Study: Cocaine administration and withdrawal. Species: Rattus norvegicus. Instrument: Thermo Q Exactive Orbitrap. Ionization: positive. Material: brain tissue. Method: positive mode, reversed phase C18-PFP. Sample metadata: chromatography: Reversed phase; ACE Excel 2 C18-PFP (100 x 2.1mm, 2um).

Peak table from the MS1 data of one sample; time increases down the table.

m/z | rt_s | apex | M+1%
985.5 | 77 | 4.7e4 | -
892.8 | 77 | 4.0e4 | 39
139.1 | 77 | 1.3e5 | -
478.3 | 77 | 8.2e4 | 24
146.3 | 77 | 7.8e4 | -
282.0 | 77 | 4.2e4 | -
138.4 | 77 | 3.7e4 | -
891.9 | 77 | 3.7e4 | 71
147.1 | 78 | 1.4e5 | -
391.0 | 78 | 1.4e5 | 27
221.2 | 78 | 1.2e5 | -
279.3 | 78 | 1.0e5 | -
205.2 | 78 | 6.6e4 | -
258.5 | 78 | 6.3e4 | -
358.4 | 78 | 5.4e4 | 30
177.2 | 78 | 4.0e4 | -
330.7 | 78 | 9.6e4 | -
269.2 | 78 | 4.9e4 | 26
368.3 | 78 | 3.1e4 | -
409.2 | 78 | 3.1e4 | -
387.1 | 78 | 1.3e5 | 21
448.8 | 78 | 7.9e4 | 29
376.1 | 78 | 5.9e4 | -
208.2 | 78 | 5.9e4 | -
352.9 | 78 | 4.8e4 | -
253.1 | 78 | 3.2e4 | -
289.4 | 79 | 6.7e4 | -
268.1 | 79 | 1.2e5 | -
193.2 | 79 | 7.3e4 | -
290.2 | 79 | 3.1e4 | -
148.1 | 80 | 6.4e4 | -
181.1 | 80 | 5.3e4 | -
442.2 | 80 | 5.2e4 | 42
157.1 | 80 | 5.2e4 | -
189.3 | 80 | 4.1e4 | -
382.5 | 80 | 3.6e4 | -
433.6 | 80 | 5.5e4 | -
385.2 | 80 | 4.3e4 | -
247.1 | 80 | 3.6e4 | -
304.9 | 80 | 3.4e4 | -
